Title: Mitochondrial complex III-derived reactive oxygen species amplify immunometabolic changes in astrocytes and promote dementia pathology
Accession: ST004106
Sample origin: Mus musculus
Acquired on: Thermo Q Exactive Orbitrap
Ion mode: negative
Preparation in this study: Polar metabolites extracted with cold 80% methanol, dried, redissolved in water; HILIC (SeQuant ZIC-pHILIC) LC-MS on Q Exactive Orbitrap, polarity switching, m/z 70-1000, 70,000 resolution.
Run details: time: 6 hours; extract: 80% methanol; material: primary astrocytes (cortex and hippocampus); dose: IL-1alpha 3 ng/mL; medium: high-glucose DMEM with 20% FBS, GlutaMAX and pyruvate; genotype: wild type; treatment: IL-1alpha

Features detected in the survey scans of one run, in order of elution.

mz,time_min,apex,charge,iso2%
235.953,7.75,2.7e4,-,-
170.020,7.75,2.5e4,-,-
603.098,7.75,2.4e4,-,-
432.066,7.77,1.7e5,-,-
194.906,7.77,1.6e5,-,-
206.002,7.77,1.1e5,-,-
319.076,7.77,9.6e4,-,-
514.069,7.77,8.5e4,1,44
201.016,7.77,8.2e4,-,-
379.085,7.77,6.5e4,-,-
434.063,7.77,5.2e4,-,-
596.072,7.77,4.3e4,1,-
199.072,7.77,2.9e4,-,-
521.096,7.77,2.5e4,-,-
201.017,7.79,7.8e4,-,-
292.140,7.79,6.9e4,-,-
215.032,7.79,4.1e4,-,-
574.078,7.79,3.6e4,-,-
141.012,7.79,3.3e4,-,-
536.064,7.79,3.3e4,-,-
350.109,7.79,3.1e4,-,-
575.079,7.79,2.4e4,-,-
160.061,7.81,3.1e5,-,-
149.041,7.81,2.5e4,-,-
114.936,7.83,4.0e4,-,-
320.065,7.87,4.9e4,-,-
199.037,7.87,4.4e4,-,-
158.061,7.87,2.6e4,-,-
89.021,7.89,1.9e5,-,-
94.972,7.89,1.0e5,-,-
89.046,7.89,8.7e4,-,-
119.039,7.89,2.4e4,-,-
270.975,7.91,9.7e4,-,-
263.023,7.91,5.1e4,-,-
181.062,7.91,2.9e4,-,-
171.041,7.91,2.4e4,-,-
186.041,7.93,5.2e4,-,-
402.974,7.93,3.0e4,-,-
135.050,7.93,2.7e4,-,-
173.012,7.95,1.1e5,-,-
268.991,7.95,3.7e4,-,-
216.013,7.95,3.5e4,-,-
234.010,7.95,3.3e4,-,-
375.104,7.95,2.8e4,-,-
179.056,7.98,1.6e5,-,-
315.036,7.98,7.5e4,-,-
567.051,7.98,5.3e4,-,-
397.026,7.98,3.9e4,-,-
613.006,7.98,3.2e4,-,-
288.986,8.00,2.2e5,-,-
221.012,8.00,1.5e5,-,-
192.998,8.00,6.5e4,-,-
174.002,8.00,6.2e4,-,-
217.020,8.00,5.3e4,-,-
211.008,8.00,5.1e4,-,-
133.031,8.00,5.0e4,-,-
283.068,8.00,4.9e4,-,-
168.030,8.00,4.6e4,-,-
247.013,8.00,3.6e4,-,-
269.979,8.00,3.5e4,-,-
329.012,8.00,3.4e4,-,-
171.947,8.00,2.8e4,-,-
168.066,8.00,2.5e4,-,-
291.057,8.02,2.1e5,1,13
129.017,8.02,1.9e5,-,-
125.001,8.02,8.4e4,-,-
433.068,8.02,6.8e4,1,-
114.024,8.02,6.3e4,-,-
477.031,8.02,5.9e4,-,-
287.989,8.02,5.1e4,1,-
117.929,8.02,4.3e4,-,-
253.030,8.02,4.0e4,-,-
217.012,8.02,3.6e4,-,-
673.014,8.02,3.3e4,-,-
651.020,8.02,3.1e4,-,-
485.062,8.02,3.0e4,-,-
925.706,8.02,2.9e4,-,-
116.072,8.04,2.6e5,-,-
115.020,8.04,2.5e5,-,-
313.026,8.04,2.4e5,1,34
343.049,8.04,2.3e5,1,-
146.082,8.04,2.2e5,-,-
403.058,8.04,1.4e5,1,33
507.042,8.04,1.3e5,1,39
395.028,8.04,1.1e5,1,-
158.910,8.04,1.0e5,-,-
172.015,8.04,9.5e4,-,-
89.031,8.04,9.3e4,-,-
591.012,8.04,8.2e4,-,-
455.051,8.04,7.6e4,1,-
146.983,8.04,6.4e4,-,-
71.014,8.04,6.3e4,-,-
531.003,8.04,4.2e4,-,-
568.052,8.04,3.0e4,-,-
135.056,8.04,2.7e4,-,-
263.012,8.04,2.6e4,-,-
89.002,8.06,2.5e5,-,-
373.047,8.06,2.2e5,1,28
447.034,8.06,1.0e5,-,-
89.015,8.06,8.4e4,-,-
395.041,8.06,8.1e4,-,-
206.991,8.06,6.7e4,-,-
486.049,8.06,5.6e4,-,-
537.039,8.06,4.1e4,-,-
593.010,8.06,4.0e4,-,-
104.043,8.06,3.7e4,-,-
253.018,8.06,3.5e4,-,-
335.020,8.06,2.8e4,-,-
456.038,8.06,2.7e4,-,-
89.020,8.08,2.6e5,-,-
89.047,8.08,1.8e5,-,-
89.018,8.08,8.4e4,-,-
162.023,8.08,8.3e4,-,-
125.001,8.08,4.7e4,-,-
142.026,8.08,4.5e4,-,-
463.008,8.08,2.7e4,-,-
201.057,8.10,5.1e4,-,-
455.037,8.10,4.8e4,-,-
143.046,8.10,4.5e4,-,-
592.013,8.10,4.1e4,-,-
228.085,8.10,2.9e4,-,-
199.133,8.10,2.9e4,-,-
115.040,8.12,3.5e5,-,-
138.031,8.12,6.0e4,-,-
409.014,8.12,4.0e4,-,-
441.014,8.12,2.6e4,-,-
342.966,8.12,2.6e4,-,-
457.034,8.12,2.4e4,-,-
116.928,8.14,3.2e5,-,-
146.046,8.14,8.3e4,-,-
174.077,8.14,4.4e4,-,-
141.067,8.14,2.8e4,-,-
136.049,8.14,2.5e4,-,-
89.033,8.16,4.7e4,-,-
340.987,8.16,3.3e4,-,-
156.912,8.18,1.8e5,-,-
172.061,8.18,4.3e4,-,-
118.030,8.18,2.6e4,-,-
125.900,8.18,2.5e4,-,-
288.094,8.20,6.2e4,-,-
204.087,8.20,4.9e4,-,-
624.108,8.20,2.6e4,-,-
116.067,8.22,1.1e5,-,-
401.096,8.24,1.0e5,-,-
174.030,8.24,8.6e4,-,-
484.094,8.24,4.2e4,-,-
566.098,8.24,3.0e4,-,-
120.020,8.24,2.7e4,-,-
136.051,8.24,2.4e4,-,-
176.981,8.26,2.9e5,-,-
564.101,8.26,6.8e4,-,-
565.102,8.26,4.7e4,-,-
176.027,8.26,3.4e4,-,-
175.061,8.26,3.4e4,-,-
285.033,8.26,3.3e4,-,-
208.934,8.26,3.1e4,-,-
162.056,8.26,2.7e4,-,-
280.077,8.26,2.5e4,-,-
178.043,8.26,2.4e4,-,-
340.086,8.29,3.1e5,1,13
315.141,8.29,1.1e5,-,-
255.132,8.29,9.9e4,-,-
542.106,8.29,5.9e4,-,-
539.155,8.29,4.1e4,-,-
457.152,8.29,3.8e4,-,-
599.163,8.29,3.8e4,-,-
504.092,8.29,3.7e4,-,-
543.107,8.29,3.7e4,-,-
356.060,8.29,3.1e4,-,-
600.165,8.29,2.8e4,-,-
400.094,8.31,2.6e5,-,-
482.097,8.31,1.6e5,1,-
422.089,8.31,9.1e4,1,-
143.021,8.31,4.7e4,-,-
234.038,8.31,4.1e4,-,-
244.067,8.31,3.8e4,-,-
201.049,8.33,1.4e5,-,-
117.069,8.33,1.1e5,-,-
402.091,8.33,7.7e4,1,-
196.072,8.33,4.7e4,-,-
436.061,8.33,4.3e4,-,-
134.028,8.33,3.3e4,-,-
537.139,8.33,3.0e4,-,-
399.080,8.33,2.5e4,-,-
438.061,8.33,2.5e4,-,-
214.048,8.33,2.4e4,-,-
116.068,8.35,1.8e5,-,-
178.978,8.35,1.2e5,-,-
313.125,8.35,5.1e4,-,-
116.105,8.35,4.8e4,-,-
544.104,8.35,3.3e4,-,-
217.083,8.37,1.2e5,-,-
168.078,8.37,9.8e4,-,-
236.060,8.37,6.2e4,-,-
420.073,8.37,4.5e4,-,-
152.002,8.37,3.5e4,-,-
338.070,8.39,1.1e5,-,-
201.016,8.39,9.1e4,-,-
196.059,8.39,8.3e4,-,-
398.079,8.39,7.6e4,-,-
